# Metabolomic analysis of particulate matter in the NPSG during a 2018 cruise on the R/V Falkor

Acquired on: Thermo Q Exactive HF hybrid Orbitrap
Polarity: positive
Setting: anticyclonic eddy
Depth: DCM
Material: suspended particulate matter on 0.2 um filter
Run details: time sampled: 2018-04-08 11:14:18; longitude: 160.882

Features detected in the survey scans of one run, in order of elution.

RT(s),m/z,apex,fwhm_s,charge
1242,637.782,2.5e5,20,-
1242,877.748,1.7e5,15,-
1242,542.815,1.1e5,14,-
1242,128.817,1.0e5,7,-
1242,827.733,9.5e4,7,-
1242,211.094,8.1e4,4,-
1243,895.785,1.9e5,29,-
1243,697.822,1.7e5,14,-
1243,113.071,1.1e5,11,-
1243,60.056,7.9e4,7,-
1244,506.875,1.7e5,20,-
1244,805.758,1.3e5,15,-
1244,123.100,1.3e5,20,-
1244,89.108,1.0e5,10,-
1244,102.022,8.9e4,12,-
1244,360.923,8.9e4,12,-
1245,666.821,1.2e5,15,-
1245,615.311,1.0e5,10,-
1246,505.839,1.5e5,37,-
1246,514.834,1.0e5,12,-
1247,231.116,1.6e5,20,-
1247,228.940,1.3e5,14,-
1247,233.992,1.3e5,6,-
1247,234.077,1.2e5,15,-
1248,455.846,2.0e5,44,-
1248,624.827,1.0e5,8,-
1248,329.157,1.0e5,13,-
1250,253.105,2.2e5,42,-
1250,537.875,2.2e5,5,-
1250,294.913,9.1e4,13,-
1250,273.738,7.6e4,6,-
1251,750.804,1.6e5,8,-
1252,382.867,2.7e5,12,-
1252,169.086,1.7e5,10,-
1252,540.349,1.6e5,14,-
1252,845.770,1.3e5,7,-
1252,713.826,1.2e5,13,-
1253,64.987,2.0e5,44,-
1253,677.776,1.6e5,25,-
1253,520.337,1.6e5,10,-
1253,122.547,1.5e5,49,-
1253,80.050,1.4e5,19,-
1254,678.815,1.3e5,12,-
1255,89.060,1.0e5,6,-
1256,877.747,2.2e5,19,-
1256,866.723,1.8e5,8,-
1256,209.942,1.6e5,15,-
1256,90.526,1.3e5,23,-
1257,754.784,1.3e5,12,-
1257,374.892,1.3e5,14,-
1258,165.068,1.8e5,19,-
1258,610.802,1.6e5,46,-
1258,443.904,1.4e5,6,-
1258,151.035,1.3e5,20,-
1258,171.113,1.2e5,6,-
1258,666.821,1.2e5,4,-
1258,816.786,2.5e5,40,-
1258,740.817,1.5e5,25,-
1258,797.808,1.4e5,22,-
1258,780.714,1.3e5,7,-
1258,730.796,1.3e5,7,-
1259,845.275,1.5e5,16,-
1259,549.803,1.5e5,9,-
1259,664.788,1.5e5,12,-
1259,129.063,1.3e5,10,-
1259,834.785,1.2e5,9,-
1260,571.348,2.0e5,24,-
1260,547.832,1.6e5,11,-
1260,631.816,1.3e5,4,-
1260,139.123,1.1e5,11,-
1260,529.357,1.0e5,6,-
1261,586.786,2.1e5,52,-
1261,436.841,1.9e5,38,-
1261,832.314,1.8e5,26,-
1261,233.991,8.9e4,11,-
1262,593.330,2.1e5,24,-
1262,591.859,2.1e5,10,-
1262,660.780,1.6e5,8,-
1262,537.875,1.3e5,6,-
1262,638.799,1.3e5,8,-
1262,235.850,8.6e4,12,-
1263,359.922,2.6e5,42,-
1263,750.804,1.8e5,13,-
1263,714.769,1.7e5,5,-
1263,604.817,1.1e5,8,-
1264,524.820,2.6e5,10,-
1264,85.077,1.2e5,8,-
1265,757.789,2.4e5,19,-
1265,128.877,2.0e5,6,-
1265,794.804,1.9e5,31,-
1265,334.898,1.6e5,9,-
1265,540.349,1.5e5,8,-
1265,70.066,1.4e5,10,-
1265,662.816,2.4e5,16,-
1265,799.781,2.1e5,19,-
1265,611.805,2.0e5,19,-
1265,624.831,1.5e5,4,-
1265,795.738,1.1e5,11,-
1265,80.954,1.1e5,8,-
1266,129.061,2.4e5,58,-
1266,719.304,2.3e5,33,-
1266,841.770,1.4e5,23,-
1266,475.874,1.1e5,4,-
1267,684.797,1.7e5,22,-
1267,673.807,1.6e5,7,-
1267,688.304,1.6e5,13,-
1267,646.810,1.5e5,9,-
1268,630.783,2.4e5,33,-
1268,814.277,2.1e5,4,-
1268,359.895,1.3e5,16,-
1268,276.090,1.0e5,10,-
1268,273.738,9.6e4,8,-
1269,224.912,2.2e5,23,-
1269,631.815,2.1e5,15,-
1269,228.910,2.1e5,40,-
1269,360.923,1.3e5,16,-
1269,700.798,1.3e5,9,-
1270,626.839,2.4e5,32,-
1270,83.536,1.6e5,7,-
1271,792.795,2.3e5,11,-
1271,726.789,1.3e5,10,-
1271,743.757,1.2e5,9,-
1272,510.852,2.6e5,44,-
1272,128.846,2.3e5,8,-
1272,227.314,2.2e5,29,-
1272,186.957,2.1e5,40,-
1272,589.824,2.1e5,10,-
1272,213.939,1.9e5,38,-
1272,537.875,1.7e5,9,-
1272,582.840,1.6e5,12,-
1272,292.883,1.6e5,4,-
1272,454.843,1.4e5,7,-
1272,825.267,1.3e5,8,-
1272,637.780,1.1e5,8,-
1273,652.761,2.6e5,59,-
1273,740.817,2.1e5,27,-
1273,594.832,1.9e5,51,-
1273,551.338,1.5e5,12,-
1273,421.870,1.4e5,20,-
1273,235.850,1.4e5,7,-
1273,810.769,1.6e5,7,-
1273,455.846,1.5e5,8,-
1274,713.826,2.5e5,21,-
1274,604.319,1.9e5,16,-
1274,699.294,1.6e5,5,-
1276,73.532,2.6e5,27,-
1276,593.330,2.5e5,14,-
1276,657.303,2.3e5,28,-
1276,128.845,2.3e5,17,-
1276,142.967,1.6e5,9,-
1276,467.345,1.2e5,4,-
1277,784.745,2.5e5,25,-
1277,827.739,1.6e5,32,-
1278,531.816,1.9e5,6,-
1278,863.815,1.9e5,52,-
1278,275.940,1.7e5,36,-
1278,80.954,1.2e5,6,-
1279,209.942,1.2e5,15,-
1280,874.305,2.3e5,28,2
1280,795.739,2.2e5,19,-
1280,129.031,1.5e5,20,-
1280,839.799,2.6e5,22,-
1280,895.785,2.5e5,16,-
1280,211.952,2.4e5,16,-
1280,542.320,2.3e5,17,2
1280,475.875,1.6e5,6,-
1280,360.922,1.4e5,5,-
1281,598.843,2.5e5,25,-
1281,832.814,2.4e5,24,-
1281,330.877,2.1e5,35,-
1281,814.277,2.0e5,11,-
1281,646.311,1.6e5,29,-
1282,773.756,2.6e5,11,-
1282,721.778,2.4e5,33,-
1282,638.797,2.2e5,8,-
1282,715.798,2.2e5,27,-
1282,714.768,2.0e5,13,-
1282,765.742,2.0e5,34,-
1283,540.348,1.6e5,9,-
1283,730.295,1.4e5,14,-
1284,196.941,2.1e5,14,-
1284,578.833,2.0e5,15,-
1284,121.973,2.0e5,9,-
1284,532.834,1.8e5,27,-
1284,90.526,1.7e5,7,-
1284,145.980,1.5e5,18,-
1285,531.834,2.6e5,30,-
1285,750.804,2.6e5,14,-
1285,227.310,2.5e5,45,-
1285,423.880,2.2e5,12,-
1285,615.313,2.2e5,12,-
1285,782.737,2.1e5,35,-
1285,642.805,2.0e5,8,-
1285,571.348,2.0e5,20,-
1285,700.798,1.8e5,5,-
1285,237.110,1.8e5,50,-
1285,736.747,1.8e5,18,-
1285,671.835,1.8e5,23,-
1285,856.267,1.5e5,6,-
1285,582.840,1.4e5,6,-
1286,704.807,2.7e5,11,-
1286,604.319,2.6e5,11,-
1286,357.908,2.5e5,22,-
1286,413.874,2.5e5,7,-
1286,130.134,2.2e5,39,-
1286,754.785,2.2e5,13,-
1286,845.276,2.2e5,16,2
1286,664.788,1.8e5,18,-
1286,455.846,1.8e5,9,-
1286,514.834,1.8e5,16,-
1286,401.899,1.5e5,8,-
1286,124.044,1.5e5,13,-
1287,537.875,2.6e5,10,-
1287,781.804,2.5e5,30,-
1287,708.812,2.3e5,8,-
1287,803.285,1.9e5,41,-
1287,254.932,1.5e5,4,-
1287,123.007,1.2e5,4,-
1287,780.713,1.1e5,4,-
1287,620.824,2.6e5,26,-
1287,731.763,2.6e5,25,-
1287,674.750,2.5e5,9,-
1287,567.843,2.3e5,7,-
1287,664.850,2.3e5,18,-
1287,761.294,2.2e5,34,-
1287,608.777,2.2e5,35,-
1287,608.802,2.2e5,36,-
1287,797.808,2.1e5,11,-
1287,613.840,2.0e5,9,-
1287,253.932,1.8e5,26,-
1287,768.779,1.3e5,12,-
1289,94.547,2.2e5,7,-
1290,149.117,1.5e5,3,-
1290,231.116,1.5e5,8,-
1290,215.093,1.5e5,8,-
1290,80.050,1.3e5,4,-
